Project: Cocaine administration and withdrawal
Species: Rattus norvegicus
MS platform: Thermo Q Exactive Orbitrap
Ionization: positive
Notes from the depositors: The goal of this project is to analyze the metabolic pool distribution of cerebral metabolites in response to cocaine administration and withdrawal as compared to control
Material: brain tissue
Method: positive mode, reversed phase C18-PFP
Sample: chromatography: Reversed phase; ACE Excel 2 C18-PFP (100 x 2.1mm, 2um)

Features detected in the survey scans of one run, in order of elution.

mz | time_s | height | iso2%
972.9 | 67 | 3.5e4 | -
209.8 | 67 | 2.9e4 | -
324.6 | 67 | 2.6e4 | -
285.9 | 67 | 5.7e4 | -
333.8 | 67 | 3.9e4 | -
289.1 | 67 | 3.5e4 | -
296.2 | 67 | 3.3e4 | -
990.2 | 68 | 8.6e4 | -
261.2 | 68 | 7.2e4 | -
296.9 | 68 | 6.2e4 | -
333.1 | 68 | 4.2e4 | -
350.0 | 68 | 3.6e4 | -
375.2 | 68 | 3.0e4 | -
454.2 | 68 | 2.7e4 | -
250.1 | 68 | 6.8e4 | -
258.2 | 68 | 6.8e4 | 11
415.5 | 68 | 5.8e4 | -
262.1 | 68 | 4.9e4 | -
215.2 | 68 | 4.4e4 | -
751.0 | 68 | 3.2e4 | -
113.2 | 69 | 6.4e4 | -
189.2 | 69 | 4.0e4 | -
194.9 | 69 | 8.8e4 | -
80.3 | 69 | 7.4e4 | -
88.2 | 70 | 4.9e4 | -
286.2 | 72 | 3.4e4 | -
594.1 | 72 | 3.2e4 | -
211.1 | 72 | 2.9e4 | -
282.2 | 72 | 1.1e5 | -
238.1 | 72 | 2.7e4 | -
677.5 | 73 | 3.1e4 | -
675.8 | 73 | 5.5e4 | -
372.0 | 73 | 3.4e4 | -
324.1 | 73 | 3.4e4 | -
126.1 | 73 | 2.7e4 | -
649.1 | 74 | 6.9e4 | -
675.2 | 74 | 6.6e4 | -
258.1 | 74 | 6.1e4 | -
730.7 | 74 | 3.7e4 | 22
144.2 | 74 | 3.1e4 | -
684.5 | 74 | 2.9e4 | -
349.2 | 74 | 2.8e4 | -
666.5 | 74 | 1.0e5 | -
648.9 | 74 | 8.1e4 | -
811.0 | 74 | 7.0e4 | -
765.5 | 74 | 3.4e4 | -
756.2 | 75 | 1.1e5 | 23
730.0 | 75 | 7.9e4 | -
738.3 | 75 | 7.3e4 | -
829.4 | 75 | 6.1e4 | -
811.6 | 75 | 6.0e4 | -
766.4 | 75 | 3.6e4 | -
847.3 | 75 | 2.9e4 | -
837.2 | 75 | 1.0e5 | -
819.4 | 75 | 1.0e5 | -
815.0 | 75 | 7.0e4 | -
810.8 | 75 | 5.1e4 | -
824.8 | 75 | 3.6e4 | 12
891.7 | 75 | 3.4e4 | -
827.9 | 75 | 3.3e4 | -
895.9 | 76 | 1.1e5 | -
985.7 | 76 | 9.6e4 | -
971.9 | 76 | 9.4e4 | -
978.3 | 76 | 5.8e4 | -
824.2 | 76 | 5.1e4 | -
360.2 | 76 | 5.0e4 | -
891.0 | 76 | 4.2e4 | -
892.0 | 76 | 4.0e4 | -
821.7 | 76 | 3.6e4 | -
905.7 | 76 | 3.5e4 | -
304.8 | 76 | 1.1e5 | -
977.7 | 76 | 1.0e5 | -
976.9 | 76 | 1.0e5 | -
986.3 | 76 | 9.0e4 | -
990.5 | 76 | 7.5e4 | -
168.3 | 76 | 5.7e4 | -
918.3 | 76 | 4.1e4 | -
974.1 | 76 | 3.0e4 | -
884.6 | 76 | 2.8e4 | -
990.8 | 76 | 8.7e4 | -
281.9 | 76 | 7.9e4 | -
478.3 | 76 | 6.5e4 | 11
304.3 | 76 | 3.4e4 | -
82.9 | 76 | 3.2e4 | -
184.3 | 76 | 3.1e4 | -
391.1 | 77 | 1.1e5 | -
991.3 | 77 | 8.2e4 | -
177.2 | 77 | 5.6e4 | -
965.4 | 77 | 2.6e4 | -
353.7 | 77 | 1.1e5 | -
442.1 | 77 | 7.5e4 | 22
376.1 | 77 | 7.0e4 | -
330.8 | 77 | 6.0e4 | -
240.5 | 77 | 5.8e4 | -
253.1 | 77 | 4.9e4 | -
172.1 | 77 | 3.5e4 | -
200.2 | 77 | 2.9e4 | -
387.2 | 78 | 6.1e4 | -
298.1 | 78 | 3.7e4 | -
289.3 | 78 | 3.0e4 | -
